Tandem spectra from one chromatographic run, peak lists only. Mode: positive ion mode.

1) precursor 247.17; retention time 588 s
BEGIN PEAKS
[107.1478, 2]
[109.1256, 1]
[124.1220, 2]
[125.0943, 5]
[135.0754, 8]
[149.1086, 20]
[151.1215, 3]
[163.1171, 10]
[165.2044, 2]
[173.1560, 4]
[177.1225, 33]
[187.2292, 7]
[189.1246, 17]
[191.1258, 69]
[201.1837, 9]
[203.1214, 8]
[205.1342, 6]
[219.1608, 14]
[229.1640, 100]
END PEAKS

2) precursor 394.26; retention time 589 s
BEGIN PEAKS
[208.1168, 2]
[281.1939, 2]
[282.2022, 1]
[308.1961, 15]
[309.1995, 48]
[310.2018, 100]
[343.0548, 1]
[374.2425, 3]
[376.2489, 76]
[394.2595, 80]
END PEAKS

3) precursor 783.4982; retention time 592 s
BEGIN PEAKS
[308.2738, 5]
[374.2914, 8]
[390.3951, 2]
[391.4100, 8]
[392.3057, 100]
[396.7598, 2]
[397.4161, 5]
[409.3849, 2]
[483.3565, 2]
[537.5053, 2]
[601.5035, 2]
[627.5042, 3]
[653.3832, 1]
[723.5980, 2]
[725.3584, 2]
[727.4433, 2]
[731.6201, 2]
[737.5652, 2]
[747.5600, 3]
[748.4044, 2]
[750.4428, 1]
[751.5545, 2]
[753.5751, 4]
[764.8438, 2]
[765.6317, 18]
[766.5826, 8]
[774.5867, 1]
[775.5532, 2]
END PEAKS

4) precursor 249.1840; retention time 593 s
BEGIN PEAKS
[107.0487, 7]
[109.1009, 14]
[121.0644, 3]
[123.0439, 3]
[123.0801, 4]
[133.0645, 11]
[135.0802, 36]
[147.0802, 15]
[149.0594, 10]
[149.0958, 20]
[151.0750, 43]
[161.0959, 22]
[163.1114, 10]
[165.0908, 14]
[175.0758, 3]
[175.1114, 28]
[177.1273, 7]
[179.0698, 3]
[179.1064, 43]
[189.1273, 9]
[193.1220, 15]
[203.1427, 7]
[207.1377, 3]
[217.1412, 2]
[221.1507, 4]
[231.1376, 6]
[231.1741, 18]
[249.1845, 100]
END PEAKS

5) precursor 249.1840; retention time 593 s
BEGIN PEAKS
[109.0779, 9]
[121.1565, 1]
[123.1094, 5]
[127.1341, 5]
[135.0799, 13]
[137.0881, 2]
[139.1050, 1]
[147.1546, 3]
[149.1618, 10]
[151.0806, 10]
[161.1182, 13]
[163.1459, 14]
[165.1041, 10]
[175.1268, 15]
[176.1313, 10]
[177.1504, 7]
[179.1008, 38]
[189.1716, 8]
[191.2274, 9]
[193.1630, 13]
[203.1387, 11]
[205.2377, 5]
[207.2503, 5]
[213.1757, 1]
[217.0726, 3]
[221.1622, 8]
[231.1502, 100]
[249.1857, 40]
END PEAKS

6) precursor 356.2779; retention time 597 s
BEGIN PEAKS
[205.1035, 6]
[227.0928, 100]
[233.1379, 3]
[234.1857, 6]
[268.2783, 1]
[287.1824, 1]
[288.1077, 2]
[293.3461, 1]
[296.2076, 2]
[298.3379, 2]
[300.1513, 9]
[310.2736, 2]
[311.2855, 3]
[320.1954, 5]
[321.2300, 1]
[324.2437, 1]
[337.6774, 3]
[338.3714, 20]
[339.2085, 71]
END PEAKS

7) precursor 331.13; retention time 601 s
BEGIN PEAKS
[83.0662, 9]
[123.0779, 6]
[149.1132, 19]
[165.1164, 5]
[174.9961, 46]
[181.0995, 7]
[191.1479, 7]
[203.1856, 8]
[209.0513, 23]
[217.1303, 8]
[227.0957, 7]
[231.1184, 33]
[247.2173, 8]
[252.9793, 6]
[255.0634, 6]
[257.1472, 13]
[261.1921, 7]
[271.2216, 16]
[273.2956, 8]
[275.0326, 95]
[285.1727, 11]
[287.2219, 8]
[289.1892, 6]
[295.2197, 9]
[303.2576, 12]
[312.2727, 7]
[313.2201, 100]
[314.2717, 14]
END PEAKS

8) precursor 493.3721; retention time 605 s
BEGIN PEAKS
[102.1371, 99]
[135.0423, 4]
[209.1861, 4]
[261.1515, 2]
[321.3890, 2]
[325.1377, 3]
[363.3295, 3]
[374.2887, 2]
[375.3088, 4]
[380.3307, 4]
[381.2408, 5]
[391.1983, 3]
[392.2626, 100]
[393.4355, 5]
[405.3209, 3]
[415.1404, 3]
[419.3251, 2]
[433.3429, 10]
[435.4282, 9]
[436.9344, 4]
[447.3976, 4]
[448.3220, 13]
[457.3552, 7]
[463.2257, 2]
[475.4080, 42]
[476.3165, 17]
[484.1999, 2]
[484.8517, 9]
END PEAKS

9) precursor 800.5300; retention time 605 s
BEGIN PEAKS
[122.8605, 9]
[133.0856, 44]
[149.8134, 8]
[157.9774, 8]
[177.1108, 14]
[217.1393, 9]
[225.0018, 9]
[227.1998, 100]
[255.2311, 51]
[289.0038, 8]
[306.0951, 8]
[307.2625, 15]
[363.6695, 9]
[487.7084, 7]
[487.7250, 8]
[655.6962, 9]
[682.0696, 8]
[692.3409, 8]
[700.1519, 7]
END PEAKS

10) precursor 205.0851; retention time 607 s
BEGIN PEAKS
[71.0090, 2]
[105.1081, 3]
[109.0637, 36]
[111.1454, 11]
[121.1562, 31]
[131.1679, 4]
[133.0764, 2]
[135.1451, 90]
[137.1066, 1]
[145.1372, 7]
[147.1935, 14]
[148.0085, 1]
[149.1348, 100]
[150.0913, 2]
[159.1548, 3]
[161.1471, 14]
[162.1720, 2]
[176.0893, 2]
[177.2220, 57]
[187.1544, 90]
[203.1276, 7]
END PEAKS

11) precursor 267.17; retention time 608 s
BEGIN PEAKS
[98.9923, 8]
[109.1500, 2]
[123.1329, 2]
[149.1787, 1]
[151.1204, 1]
[155.0077, 21]
[165.1022, 1]
[169.1316, 2]
[179.1176, 1]
[183.1501, 1]
[189.1656, 1]
[191.2070, 1]
[193.1564, 1]
[207.2353, 2]
[209.2228, 6]
[211.0813, 100]
[221.2063, 2]
[225.1362, 2]
[231.2016, 8]
[235.1651, 2]
[249.1602, 24]
END PEAKS

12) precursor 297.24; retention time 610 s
BEGIN PEAKS
[84.0930, 1]
[99.0854, 12]
[109.1313, 3]
[123.1159, 2]
[140.1345, 10]
[149.1742, 1]
[151.0948, 2]
[155.1116, 7]
[165.1342, 4]
[175.0996, 3]
[195.2239, 1]
[205.1922, 1]
[209.1621, 1]
[223.1115, 1]
[224.1251, 2]
[233.2239, 10]
[237.1587, 1]
[239.2033, 1]
[241.1208, 2]
[243.1739, 3]
[251.1947, 11]
[261.2020, 10]
[279.2083, 100]
[280.2352, 3]
END PEAKS

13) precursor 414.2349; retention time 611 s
BEGIN PEAKS
[123.1437, 6]
[251.2424, 8]
[283.2567, 6]
[297.3000, 6]
[300.3241, 6]
[309.3682, 8]
[313.2260, 6]
[314.2228, 8]
[325.2563, 6]
[333.3117, 8]
[342.1570, 6]
[351.2788, 37]
[353.3013, 8]
[354.2916, 7]
[355.1819, 9]
[356.2933, 7]
[357.2705, 8]
[358.3826, 7]
[367.4042, 8]
[369.1770, 89]
[378.3515, 9]
[379.3589, 17]
[396.3161, 100]
[397.2724, 90]
[405.7103, 6]
END PEAKS

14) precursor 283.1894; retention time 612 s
BEGIN PEAKS
[97.1333, 2]
[123.1280, 4]
[135.1012, 2]
[137.1397, 4]
[141.1205, 2]
[151.1684, 4]
[157.0524, 9]
[163.1421, 4]
[167.1332, 2]
[177.1498, 4]
[181.0803, 6]
[191.2327, 6]
[195.2213, 10]
[199.1410, 3]
[205.1726, 13]
[209.2144, 8]
[219.2387, 3]
[223.2404, 11]
[227.1069, 7]
[233.1588, 27]
[237.1883, 20]
[239.2244, 2]
[241.1605, 2]
[247.2271, 25]
[251.1728, 24]
[255.2969, 2]
[265.2249, 100]
[266.3068, 3]
END PEAKS

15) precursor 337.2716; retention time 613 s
BEGIN PEAKS
[109.1019, 6]
[123.1650, 4]
[137.1679, 2]
[149.1001, 3]
[151.0990, 3]
[177.1860, 3]
[191.2321, 6]
[193.2264, 2]
[195.1537, 3]
[205.2524, 2]
[209.2345, 12]
[211.1365, 2]
[221.1592, 2]
[225.1380, 2]
[235.1392, 2]
[237.1842, 2]
[249.2709, 2]
[251.2905, 2]
[263.1990, 3]
[277.2998, 3]
[279.2546, 7]
[281.1263, 7]
[291.3388, 6]
[301.2632, 11]
[305.3042, 2]
[309.2840, 2]
[319.2665, 100]
[320.3086, 4]
END PEAKS

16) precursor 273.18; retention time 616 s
BEGIN PEAKS
[109.1462, 3]
[135.0502, 4]
[147.0739, 3]
[149.1084, 17]
[151.0911, 13]
[159.1733, 3]
[161.1676, 4]
[163.1323, 4]
[175.1567, 5]
[177.2122, 4]
[185.1836, 2]
[187.2161, 3]
[189.1503, 10]
[191.0876, 6]
[199.2406, 3]
[201.2456, 6]
[203.1424, 14]
[213.1501, 4]
[215.1833, 15]
[217.0545, 28]
[227.1522, 4]
[229.1729, 7]
[231.1791, 10]
[237.2151, 5]
[241.2967, 3]
[245.2203, 15]
[255.1678, 100]
[256.1687, 6]
END PEAKS

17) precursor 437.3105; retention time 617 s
BEGIN PEAKS
[290.1865, 1]
[308.1960, 80]
[374.2428, 48]
[392.2533, 100]
END PEAKS

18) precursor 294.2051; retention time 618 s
BEGIN PEAKS
[203.1374, 1]
[221.0943, 78]
[238.1903, 1]
[276.2907, 18]
[277.1203, 100]
END PEAKS

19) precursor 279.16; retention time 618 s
BEGIN PEAKS
[123.1092, 4]
[133.1335, 1]
[137.0985, 5]
[149.0692, 31]
[153.1913, 1]
[161.2024, 2]
[167.1318, 3]
[177.1660, 3]
[179.1730, 2]
[187.2008, 2]
[191.2468, 4]
[193.1746, 2]
[195.2155, 5]
[203.2606, 6]
[205.0751, 100]
[205.7574, 2]
[209.1665, 4]
[217.2029, 1]
[219.2113, 4]
[221.1679, 5]
[222.1421, 1]
[223.1708, 11]
[233.2279, 8]
[237.2446, 5]
[243.2281, 13]
[251.2404, 3]
[261.2144, 57]
[262.2440, 2]
END PEAKS

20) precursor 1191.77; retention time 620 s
BEGIN PEAKS
[323.2508, 20]
[368.4222, 24]
[505.5401, 17]
[623.6480, 15]
[758.6971, 32]
[836.6816, 30]
[849.7851, 24]
[871.0352, 66]
[872.6882, 15]
[908.1662, 57]
[994.0200, 18]
[1003.9536, 22]
[1009.1370, 20]
[1017.9554, 19]
[1041.9084, 14]
[1057.9791, 24]
[1058.9115, 20]
[1060.5402, 33]
[1103.7875, 41]
[1105.0516, 28]
[1123.2787, 44]
[1128.9022, 54]
[1131.8955, 28]
[1134.9948, 27]
[1156.7823, 33]
[1173.9417, 58]
[1175.1265, 100]
[1191.7686, 96]
END PEAKS

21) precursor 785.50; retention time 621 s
BEGIN PEAKS
[95.0484, 3]
[117.0802, 3]
[133.0856, 22]
[137.0596, 3]
[139.0722, 12]
[147.0642, 3]
[155.0698, 3]
[208.0009, 3]
[227.2000, 100]
[238.1128, 3]
[254.2481, 3]
[257.7531, 3]
[270.9309, 3]
[324.3370, 3]
[414.9541, 3]
[461.6603, 3]
[467.2513, 3]
[511.0681, 3]
[525.1591, 3]
END PEAKS

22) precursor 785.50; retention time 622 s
BEGIN PEAKS
[227.1880, 20]
[228.2179, 3]
[309.2737, 2]
[374.2907, 6]
[375.3072, 10]
[376.3028, 4]
[392.2589, 54]
[393.2709, 97]
[394.2506, 60]
[635.9788, 3]
[658.3728, 5]
[702.5386, 2]
[711.4406, 3]
[724.5331, 6]
[725.5393, 19]
[727.5806, 4]
[733.3681, 8]
[747.2324, 2]
[749.4443, 2]
[750.6417, 3]
[753.6724, 3]
[755.2592, 46]
[756.1827, 11]
[767.6627, 18]
[768.6442, 100]
[769.5681, 8]
[776.9769, 49]
[777.6277, 27]
END PEAKS

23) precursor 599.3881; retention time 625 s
BEGIN PEAKS
[159.0865, 1]
[166.0910, 3]
[184.1234, 48]
[216.0771, 15]
[298.1627, 100]
[302.3293, 4]
[385.2365, 23]
[459.3753, 2]
[460.3936, 8]
[467.3632, 9]
[499.3402, 20]
[525.4240, 1]
[539.4359, 1]
[541.3334, 3]
[543.4350, 1]
[553.3591, 1]
[554.3983, 1]
[567.4912, 1]
[569.6278, 1]
[581.3784, 7]
[582.3850, 3]
END PEAKS

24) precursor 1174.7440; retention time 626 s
BEGIN PEAKS
[463.2617, 26]
[580.4486, 26]
[636.7257, 49]
[661.5853, 29]
[677.8332, 45]
[698.6616, 26]
[784.5132, 31]
[829.2767, 56]
[854.7251, 31]
[855.4373, 80]
[856.8129, 26]
[883.6879, 48]
[886.7810, 58]
[928.7158, 43]
[970.9715, 27]
[999.9353, 24]
[1002.9337, 35]
[1024.8879, 40]
[1050.5212, 29]
[1107.7700, 35]
[1114.6300, 28]
[1125.7971, 100]
[1130.4658, 48]
[1131.7069, 23]
[1142.8698, 23]
[1144.9380, 85]
[1156.7620, 55]
[1157.8326, 43]
END PEAKS

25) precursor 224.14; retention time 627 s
BEGIN PEAKS
[70.9872, 3]
[84.1101, 2]
[91.0683, 2]
[98.1367, 6]
[123.1585, 12]
[137.1749, 6]
[141.0396, 10]
[147.1943, 2]
[149.1762, 6]
[154.1364, 8]
[164.1670, 11]
[165.0966, 5]
[178.1954, 8]
[188.1896, 4]
[189.1495, 4]
[195.1786, 10]
[196.1307, 7]
[205.0442, 4]
[206.2438, 100]
[207.1709, 43]
[208.1184, 5]
END PEAKS

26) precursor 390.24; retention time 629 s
BEGIN PEAKS
[223.1038, 4]
[306.2100, 100]
[307.1495, 16]
[362.2498, 6]
[372.2494, 4]
END PEAKS

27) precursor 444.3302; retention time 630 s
BEGIN PEAKS
[93.0697, 1]
[121.0643, 34]
[133.0855, 53]
[147.0800, 7]
[165.0906, 51]
[177.1116, 11]
[191.1062, 2]
[209.1166, 24]
[227.1272, 8]
[233.1892, 17]
[253.1432, 1]
[271.1531, 6]
[277.2154, 29]
[315.1791, 100]
[321.2397, 3]
[427.3041, 10]
END PEAKS

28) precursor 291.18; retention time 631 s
BEGIN PEAKS
[89.0902, 6]
[123.1235, 7]
[133.1636, 11]
[135.1519, 4]
[149.0886, 13]
[151.1033, 58]
[163.1993, 5]
[165.1092, 5]
[169.1373, 31]
[177.1724, 4]
[179.1017, 17]
[189.1145, 4]
[193.1202, 5]
[203.2224, 4]
[207.1108, 8]
[215.2395, 3]
[217.2201, 4]
[221.1713, 100]
[229.2601, 12]
[231.2768, 4]
[233.1479, 9]
[234.2052, 4]
[235.1304, 71]
[245.2187, 11]
[249.2076, 5]
[255.2537, 4]
[273.1862, 97]
[274.2386, 4]
END PEAKS

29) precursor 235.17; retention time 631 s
BEGIN PEAKS
[55.0311, 2]
[83.1117, 14]
[97.1331, 34]
[113.1348, 11]
[121.1471, 3]
[123.1144, 11]
[127.1479, 1]
[133.1215, 3]
[135.1036, 21]
[137.1286, 15]
[147.1550, 5]
[149.1682, 8]
[151.0887, 45]
[153.1056, 2]
[161.1119, 16]
[163.1730, 3]
[165.1351, 85]
[167.0970, 6]
[173.1203, 2]
[175.1839, 17]
[177.1724, 6]
[179.0992, 45]
[189.1606, 14]
[191.2426, 4]
[193.1527, 23]
[199.1440, 3]
[207.2486, 19]
[217.1739, 100]
END PEAKS

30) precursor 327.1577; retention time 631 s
BEGIN PEAKS
[135.0801, 1]
[149.0594, 5]
[177.0543, 4]
[177.0903, 2]
[205.0855, 60]
[263.1067, 1]
[281.1167, 5]
[309.1478, 100]
[327.1580, 3]
END PEAKS

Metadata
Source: Homo sapiens
MS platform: LTQ Orbitrap Velos
Treatment: mock infection
Extract: MPLEx chloroform phase (lipids)
Time: 48 h
Material: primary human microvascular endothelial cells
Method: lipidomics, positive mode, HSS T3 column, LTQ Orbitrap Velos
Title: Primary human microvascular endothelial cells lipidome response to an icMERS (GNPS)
